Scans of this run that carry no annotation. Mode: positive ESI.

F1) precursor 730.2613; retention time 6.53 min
[184.073, 0.321],[266.283, 0.039],[313.286, 0.028],[563.505, 0.875],[589.518, 0.107],[651.535, 1.000],[704.552, 0.693],[704.583, 0.176],[704.615, 0.032]

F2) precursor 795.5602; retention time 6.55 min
[184.073, 0.422],[185.076, 0.078],[186.077, 0.020],[651.533, 0.029],[652.537, 0.356],[654.543, 0.056],[735.570, 0.117],[737.580, 0.048],[793.593, 1.000]

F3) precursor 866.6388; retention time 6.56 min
[184.073, 0.259],[675.531, 0.030],[681.576, 0.025],[758.563, 0.036],[808.582, 0.198],[810.599, 0.146],[816.588, 1.000],[866.630, 0.051]

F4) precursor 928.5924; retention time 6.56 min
[184.073, 0.146],[681.580, 0.021],[734.569, 1.000],[808.582, 0.158],[810.600, 0.041],[816.587, 0.337],[928.598, 0.287]

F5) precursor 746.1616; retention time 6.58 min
[184.071, 0.081],[185.077, 0.022],[261.258, 0.022],[266.282, 0.032],[279.267, 0.115],[285.239, 0.026],[311.256, 0.393],[313.271, 0.032],[364.259, 0.202],[385.274, 0.051],[508.278, 0.092],[526.283, 0.041],[533.496, 0.103],[607.508, 1.000],[656.502, 0.024],[674.514, 0.550]

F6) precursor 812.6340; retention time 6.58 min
[184.073, 1.000],[185.076, 0.257],[186.077, 0.091],[607.509, 0.072],[627.526, 0.045],[629.491, 0.043],[629.532, 0.106],[674.512, 0.032],[727.467, 0.156],[769.591, 0.062],[770.509, 0.161],[770.590, 0.942],[810.032, 0.059]

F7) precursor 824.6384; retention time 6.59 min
[184.073, 0.511],[185.076, 0.103],[186.078, 0.037],[625.518, 0.055],[766.572, 0.568],[770.511, 0.034],[770.596, 0.042],[811.603, 0.031],[812.606, 1.000]

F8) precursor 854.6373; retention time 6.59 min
[184.073, 0.208],[185.076, 0.021],[625.520, 0.030],[766.572, 0.273],[796.581, 0.392],[812.606, 0.087],[823.607, 0.027],[824.607, 1.000],[854.635, 0.088]

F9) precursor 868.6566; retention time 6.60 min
[184.072, 0.238],[669.584, 0.042],[683.591, 0.023],[766.567, 0.141],[796.582, 0.676],[810.599, 1.000],[812.608, 0.044],[824.604, 0.499],[854.587, 0.045],[854.629, 0.080],[868.654, 0.210]

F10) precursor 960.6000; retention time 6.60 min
[184.073, 0.140],[625.516, 0.036],[766.572, 0.293],[796.583, 0.234],[810.598, 1.000],[812.609, 0.028],[824.608, 0.234],[854.626, 0.032],[868.577, 0.021],[868.654, 0.153],[960.602, 0.056]

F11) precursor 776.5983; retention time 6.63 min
[292.300, 0.080],[293.303, 0.026],[385.274, 1.000],[386.277, 0.886],[387.280, 0.568],[390.277, 0.490],[391.280, 0.430],[392.283, 0.218],[464.313, 0.023],[508.280, 0.025],[509.283, 0.063],[510.289, 0.053],[633.526, 0.105],[634.525, 0.068],[635.530, 0.445],[758.537, 0.072],[774.091, 0.032],[774.545, 0.084]

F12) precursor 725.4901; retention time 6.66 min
[203.179, 0.058],[266.284, 0.059],[267.287, 0.041],[269.226, 0.038],[270.229, 0.038],[279.268, 0.049],[280.271, 0.034],[361.273, 0.889],[362.277, 1.000],[364.261, 0.639],[365.264, 0.503],[484.281, 0.069],[485.285, 0.097],[583.508, 0.061],[584.511, 0.524],[613.517, 0.036],[707.519, 0.103],[723.234, 0.046]

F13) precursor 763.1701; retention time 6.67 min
[184.073, 1.000],[185.076, 0.269],[186.077, 0.116],[758.570, 0.264],[760.181, 0.033]

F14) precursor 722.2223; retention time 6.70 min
[184.073, 0.086],[266.282, 0.028],[279.259, 0.025],[311.262, 0.033],[313.275, 0.094],[337.272, 0.481],[364.260, 0.177],[388.261, 0.066],[445.268, 0.022],[559.505, 0.192],[577.519, 0.956],[603.527, 0.068],[682.502, 0.032],[700.525, 1.000],[718.546, 0.524]

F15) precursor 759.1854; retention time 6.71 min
[184.072, 0.319],[185.075, 0.026],[327.289, 0.104],[364.263, 0.021],[387.288, 0.081],[390.286, 0.028],[609.518, 0.024],[613.517, 1.000],[754.540, 0.709]

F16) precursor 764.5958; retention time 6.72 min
[184.073, 0.249],[185.076, 0.107],[186.077, 0.079],[187.080, 0.013],[378.276, 0.018],[379.277, 0.014],[380.282, 0.008],[385.273, 0.034],[386.275, 0.040],[387.279, 0.022],[579.529, 0.008],[623.508, 0.046],[762.175, 0.006],[762.590, 0.224],[764.594, 1.000]

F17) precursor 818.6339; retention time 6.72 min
[184.072, 0.184],[760.583, 1.000],[764.594, 0.108]

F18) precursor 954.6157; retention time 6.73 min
[184.072, 0.130],[760.584, 1.000],[818.603, 0.131],[954.612, 0.145]

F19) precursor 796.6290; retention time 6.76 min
[184.073, 1.000],[185.076, 0.081],[186.078, 0.029],[589.518, 0.892],[627.527, 0.024],[654.547, 0.024],[655.549, 0.096],[712.593, 0.037],[730.542, 0.781],[753.486, 0.039],[794.077, 0.035]

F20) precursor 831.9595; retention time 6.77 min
[184.073, 0.120],[655.554, 0.035],[773.589, 0.024],[796.591, 1.000]

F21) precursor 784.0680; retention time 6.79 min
[184.073, 0.302],[639.531, 0.186],[748.583, 0.168],[780.587, 1.000]

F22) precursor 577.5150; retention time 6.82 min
[252.269, 0.076],[256.268, 0.045],[264.268, 1.000],[282.279, 0.104],[299.058, 0.024],[502.495, 0.124],[520.509, 0.936],[538.165, 0.029],[538.520, 0.113],[577.517, 0.593]

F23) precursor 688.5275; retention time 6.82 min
[252.268, 0.081],[264.267, 0.660],[282.278, 0.059],[299.258, 0.147],[311.256, 0.032],[313.275, 0.032],[325.269, 0.048],[350.244, 0.049],[376.262, 0.035],[390.278, 0.095],[502.498, 0.098],[520.506, 1.000],[538.186, 0.078],[538.522, 0.077],[547.487, 0.034],[547.513, 0.046],[577.518, 0.831],[688.520, 0.503]

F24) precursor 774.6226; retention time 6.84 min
[184.073, 0.628],[339.291, 0.023],[341.306, 0.080],[383.257, 0.054],[385.273, 0.137],[390.273, 0.062],[627.534, 1.000],[633.523, 0.047],[760.582, 0.582],[768.564, 0.912]

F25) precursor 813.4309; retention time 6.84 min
[184.073, 1.000],[185.076, 0.323],[186.077, 0.181],[627.537, 0.044],[760.586, 0.031],[768.563, 0.047],[774.600, 0.338],[798.597, 0.338],[811.039, 0.058]

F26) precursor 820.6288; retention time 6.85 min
[184.073, 0.235],[185.076, 0.073],[186.077, 0.041],[812.604, 0.153],[813.610, 1.000]

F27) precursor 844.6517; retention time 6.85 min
[184.072, 0.169],[786.600, 1.000],[812.607, 0.051],[813.610, 0.315],[820.609, 0.061],[844.650, 0.157]

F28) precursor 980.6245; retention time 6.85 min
[184.073, 0.114],[786.600, 1.000],[813.610, 0.074],[844.655, 0.060],[980.629, 0.131]

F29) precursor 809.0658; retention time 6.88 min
[146.982, 0.047],[184.072, 0.255],[603.534, 0.067],[625.514, 0.251],[651.531, 1.000],[652.539, 0.053],[749.508, 0.313],[786.604, 0.033],[787.593, 0.035]

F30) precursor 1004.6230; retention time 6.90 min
[184.073, 0.159],[185.076, 0.031],[673.518, 0.042],[810.599, 0.504],[813.611, 0.085],[814.539, 0.122],[814.618, 1.000],[1004.627, 0.139]

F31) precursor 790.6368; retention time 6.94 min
[164.008, 0.077],[184.073, 0.513],[185.077, 0.202],[186.078, 0.192],[187.081, 0.041],[341.305, 0.034],[361.275, 0.151],[378.277, 0.086],[463.223, 0.024],[597.524, 0.051],[605.550, 0.049],[627.534, 0.128],[649.516, 1.000],[667.526, 0.037],[738.543, 0.452],[747.493, 0.512],[788.039, 0.033],[788.101, 0.042]

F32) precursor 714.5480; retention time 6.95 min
[149.133, 0.052],[227.175, 0.052],[263.239, 0.055],[311.257, 0.999],[325.276, 0.215],[337.273, 0.227],[339.291, 0.266],[376.260, 0.147],[378.274, 0.164],[378.291, 0.067],[385.268, 0.238],[390.278, 0.148],[573.520, 0.174],[621.468, 0.085],[621.499, 0.110],[639.517, 0.093],[656.525, 0.790],[714.544, 1.000]

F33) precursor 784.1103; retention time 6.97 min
[184.072, 0.230],[185.075, 0.029],[378.277, 0.124],[387.288, 0.385],[623.537, 0.189],[628.536, 0.037],[748.582, 0.139],[764.558, 1.000]

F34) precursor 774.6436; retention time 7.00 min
[184.073, 1.000],[330.282, 0.020],[341.306, 0.152],[395.315, 0.022],[627.533, 0.433],[772.148, 0.090]

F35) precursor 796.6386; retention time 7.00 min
[184.073, 0.089],[653.548, 0.086],[654.553, 0.184],[655.555, 1.000],[774.601, 0.153]

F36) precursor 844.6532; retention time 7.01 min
[184.073, 0.114],[627.533, 0.064],[655.555, 0.071],[768.550, 0.044],[786.598, 1.000],[796.577, 0.023],[826.614, 0.139],[844.651, 0.222]

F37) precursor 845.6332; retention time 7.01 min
[184.073, 0.185],[786.599, 0.838],[787.601, 1.000],[826.615, 0.032]

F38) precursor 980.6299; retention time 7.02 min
[184.073, 0.164],[786.599, 1.000],[787.608, 0.039],[848.616, 0.799],[980.628, 0.279]

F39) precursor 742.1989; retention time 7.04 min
[184.073, 0.158],[185.076, 0.040],[186.079, 0.023],[313.272, 0.041],[364.258, 0.023],[565.512, 0.024],[603.532, 0.044],[676.525, 0.140],[706.537, 0.060],[721.595, 0.051],[722.594, 1.000]

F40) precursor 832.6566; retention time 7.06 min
[184.073, 0.569],[185.077, 0.070],[649.513, 0.113],[773.508, 0.110],[774.600, 0.927],[789.473, 0.030],[813.617, 1.000]

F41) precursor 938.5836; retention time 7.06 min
[184.072, 0.133],[195.035, 0.024],[603.532, 0.119],[649.514, 0.139],[744.585, 0.443],[773.510, 0.126],[774.596, 0.778],[789.471, 0.023],[813.620, 0.163],[832.579, 1.000]

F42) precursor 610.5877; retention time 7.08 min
[59.064, 0.277],[252.269, 0.100],[264.269, 1.000],[282.278, 0.126],[504.515, 0.022],[516.514, 0.042],[534.523, 0.355],[552.533, 0.024],[575.493, 0.031],[610.586, 0.792]

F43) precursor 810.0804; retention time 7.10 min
[184.073, 0.156],[665.551, 0.888],[748.606, 0.048],[750.512, 0.024],[800.616, 0.316],[806.570, 1.000]

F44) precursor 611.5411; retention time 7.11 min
[59.063, 0.632],[60.066, 0.042],[263.238, 0.034],[279.268, 0.041],[309.240, 0.027],[310.293, 0.022],[311.256, 0.650],[337.273, 0.691],[339.292, 0.052],[407.334, 0.028],[517.444, 0.031],[534.527, 0.028],[535.534, 0.062],[573.485, 1.000],[591.498, 0.252],[608.522, 0.474],[609.664, 0.022]

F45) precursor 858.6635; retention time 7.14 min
[184.073, 0.257],[185.076, 0.046],[675.531, 0.024],[798.525, 0.028],[799.520, 0.034],[800.613, 0.635],[813.614, 0.038],[814.509, 0.083],[814.621, 1.000],[858.662, 0.114]

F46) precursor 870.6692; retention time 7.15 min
[184.073, 0.103],[800.615, 0.080],[812.614, 1.000],[814.619, 0.035],[858.597, 0.052],[870.667, 0.236]

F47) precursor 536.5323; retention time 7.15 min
[252.265, 0.024],[253.274, 0.018],[254.276, 0.072],[264.268, 0.230],[265.272, 0.369],[266.276, 0.243],[282.282, 0.069],[283.277, 0.062],[283.299, 0.038],[518.527, 0.051],[536.530, 1.000]

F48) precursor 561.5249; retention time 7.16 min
[83.086, 0.034],[95.087, 0.021],[252.272, 0.035],[253.271, 0.062],[254.275, 0.051],[264.267, 0.232],[265.271, 0.400],[266.274, 0.233],[279.272, 0.072],[283.282, 0.055],[305.288, 0.060],[506.501, 0.021],[518.541, 0.028],[536.468, 0.036],[536.529, 0.661],[536.569, 0.040],[559.760, 0.030],[561.523, 1.000]

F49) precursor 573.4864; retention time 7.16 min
[253.274, 0.022],[254.274, 0.029],[264.272, 0.138],[265.273, 0.372],[266.270, 0.063],[266.281, 0.061],[279.269, 0.114],[282.281, 0.046],[283.279, 0.027],[305.281, 0.122],[506.523, 0.024],[518.518, 0.074],[536.495, 0.037],[536.529, 0.465],[561.521, 1.000],[573.488, 0.334]

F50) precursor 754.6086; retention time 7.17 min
[361.274, 0.052],[362.277, 0.103],[363.280, 0.052],[389.305, 0.021],[390.309, 0.042],[391.312, 0.028],[392.292, 0.035],[393.294, 0.061],[394.298, 0.035],[561.522, 0.043],[573.486, 0.026],[574.513, 0.204],[613.554, 1.000]

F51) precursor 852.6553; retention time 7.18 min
[184.073, 0.167],[653.551, 0.109],[657.522, 0.106],[755.495, 0.253],[794.604, 0.950],[798.542, 1.000]

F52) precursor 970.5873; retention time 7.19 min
[184.073, 0.093],[195.035, 0.035],[385.272, 0.060],[392.293, 0.032],[635.538, 0.026],[653.552, 0.140],[755.501, 0.057],[776.559, 0.234],[794.604, 1.000],[798.540, 0.265],[798.623, 0.024],[852.638, 0.496],[970.585, 0.203]

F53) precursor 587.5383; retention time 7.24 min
[195.035, 1.000],[237.081, 0.345],[305.302, 0.022],[587.538, 0.388]

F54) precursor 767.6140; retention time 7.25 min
[184.073, 0.670],[185.078, 0.159],[186.078, 0.154],[195.035, 0.440],[237.081, 0.233],[285.221, 0.113],[337.274, 0.511],[339.288, 0.471],[378.275, 0.357],[379.280, 0.227],[389.305, 0.569],[390.309, 0.535],[587.538, 1.000],[623.507, 0.193],[626.545, 0.595],[641.515, 0.385],[658.539, 0.963],[765.144, 0.142]

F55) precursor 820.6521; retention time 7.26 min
[184.073, 0.189],[679.564, 0.032],[762.599, 1.000],[802.620, 0.153]

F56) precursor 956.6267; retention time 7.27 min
[184.073, 0.144],[762.600, 1.000],[790.506, 0.085],[792.630, 0.025],[820.623, 0.056],[850.629, 0.340],[956.630, 0.292]

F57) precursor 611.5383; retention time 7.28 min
[57.041, 0.007],[69.074, 0.008],[149.132, 0.012],[163.149, 0.008],[173.127, 0.011],[175.150, 0.018],[203.180, 0.014],[269.230, 0.025],[285.225, 0.015],[287.240, 0.009],[291.306, 0.007],[307.298, 0.137],[441.237, 0.018],[484.281, 0.328],[593.531, 0.019],[599.500, 0.356],[599.574, 0.013],[611.537, 1.000]

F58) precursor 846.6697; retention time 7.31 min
[184.073, 0.140],[788.614, 1.000],[838.631, 0.199],[846.667, 0.246]

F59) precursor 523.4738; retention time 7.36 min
[57.075, 0.028],[95.088, 0.027],[232.984, 0.029],[239.236, 0.036],[239.247, 0.044],[521.826, 0.107],[523.472, 1.000]

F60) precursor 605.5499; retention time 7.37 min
[252.269, 0.064],[264.269, 0.712],[265.252, 0.015],[282.278, 0.098],[284.293, 0.015],[518.533, 0.022],[530.530, 0.056],[548.540, 0.412],[566.551, 0.042],[605.550, 1.000]

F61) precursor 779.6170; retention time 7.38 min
[294.315, 0.028],[307.298, 0.033],[339.289, 0.145],[378.277, 0.067],[387.289, 0.879],[388.292, 1.000],[392.292, 0.469],[393.295, 0.369],[510.298, 0.043],[511.301, 0.073],[575.537, 0.071],[605.548, 0.044],[624.604, 0.107],[637.555, 0.040],[638.557, 0.551],[716.558, 0.450],[761.572, 0.066],[777.112, 0.032]

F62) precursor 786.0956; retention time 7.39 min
[184.073, 0.676],[387.289, 0.160],[388.292, 0.221],[392.291, 0.077],[393.298, 0.067],[638.558, 0.111],[644.567, 0.022],[779.578, 1.000]

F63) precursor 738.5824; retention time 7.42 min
[227.182, 0.022],[257.244, 0.029],[269.227, 0.022],[293.226, 0.066],[311.238, 0.114],[313.273, 1.000],[385.273, 0.185],[613.570, 0.031],[623.504, 0.193],[641.513, 0.226],[658.535, 0.945],[695.499, 0.042]

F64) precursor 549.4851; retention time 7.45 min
[195.035, 0.822],[252.267, 0.025],[253.272, 0.025],[264.268, 0.250],[265.271, 0.265],[282.278, 0.033],[283.283, 0.036],[329.007, 0.024],[371.055, 0.260],[389.065, 0.049],[531.533, 0.062],[549.485, 1.000]

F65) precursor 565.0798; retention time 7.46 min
[195.035, 0.239],[252.271, 0.042],[264.269, 0.285],[265.272, 0.284],[268.946, 0.022],[282.281, 0.044],[329.007, 0.080],[371.054, 0.752],[389.061, 0.043],[531.531, 0.052],[549.488, 1.000],[549.541, 0.672]

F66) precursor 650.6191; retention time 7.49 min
[59.064, 0.067],[217.017, 0.339],[283.263, 0.157],[311.291, 0.232],[314.277, 0.021],[411.043, 0.042],[638.553, 0.061],[638.608, 1.000],[650.618, 0.139]

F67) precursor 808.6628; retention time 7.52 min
[184.073, 0.386],[603.531, 0.024],[625.514, 0.104],[628.603, 0.042],[658.580, 0.051],[667.565, 0.060],[749.509, 0.131],[790.656, 0.093],[799.598, 0.081],[799.666, 1.000]

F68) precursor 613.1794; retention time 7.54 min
[239.237, 0.025],[245.227, 0.030],[257.248, 0.028],[263.238, 0.042],[311.257, 0.119],[313.274, 0.788],[314.274, 0.029],[337.274, 0.614],[339.288, 0.125],[355.070, 0.036],[575.503, 1.000],[577.507, 0.056],[610.181, 0.021],[610.538, 0.089],[613.182, 0.123]

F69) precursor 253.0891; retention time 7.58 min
[59.064, 0.374],[116.969, 0.316],[134.979, 0.021],[195.036, 1.000],[237.083, 0.067],[253.090, 0.075]

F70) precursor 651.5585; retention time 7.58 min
[195.037, 0.021],[287.238, 0.060],[313.268, 0.102],[339.288, 0.065],[353.269, 0.032],[354.272, 0.041],[379.284, 0.026],[380.288, 0.048],[387.289, 0.043],[574.487, 0.045],[574.556, 0.032],[625.521, 0.048],[643.528, 1.000]

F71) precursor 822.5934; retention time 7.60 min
[184.073, 0.277],[185.076, 0.029],[605.547, 0.030],[606.554, 0.060],[639.586, 0.031],[681.578, 0.176],[746.603, 0.350],[747.608, 1.000],[762.427, 0.059],[763.582, 0.057]

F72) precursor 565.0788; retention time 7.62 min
[163.111, 0.035],[165.091, 0.144],[177.093, 0.030],[191.105, 0.034],[195.035, 0.104],[205.124, 0.039],[219.141, 0.022],[329.008, 0.041],[337.273, 0.120],[371.054, 0.363],[401.343, 0.021],[429.373, 1.000],[565.082, 0.032]

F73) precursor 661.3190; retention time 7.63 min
[245.227, 0.021],[247.243, 0.022],[263.238, 0.043],[265.252, 0.053],[337.274, 0.740],[339.290, 0.930],[340.294, 0.052],[545.499, 0.023],[601.520, 1.000],[619.531, 0.115],[626.521, 0.025],[636.558, 0.110],[644.534, 0.057]

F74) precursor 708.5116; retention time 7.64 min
[384.146, 0.030],[385.147, 0.022],[439.203, 0.039],[440.210, 0.071],[441.211, 0.077],[495.266, 0.090],[496.270, 0.208],[497.273, 0.298],[551.325, 0.075],[552.333, 0.121],[553.335, 0.295],[601.517, 0.049],[607.394, 0.087],[608.388, 0.059],[609.395, 0.337],[663.455, 0.250],[665.463, 1.000],[708.510, 0.420]

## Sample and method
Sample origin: Rattus norvegicus
Study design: Rats received bilateral rotator cuff tears of the supraspinatus muscle. Muscle lipidomes were profiled at 0, 10, 30 and 60 days after surgery to follow changes over time.
Preparation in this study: Lipid extraction from supraspinatus muscle.
Sample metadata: material: supraspinatus muscle; health: rotator cuff tear; time: 60 days after surgery; setting: right shoulder
Project: Metabolomics Workbench ST000666 - GNPS - Rat Rotator Cuff Lipidomics
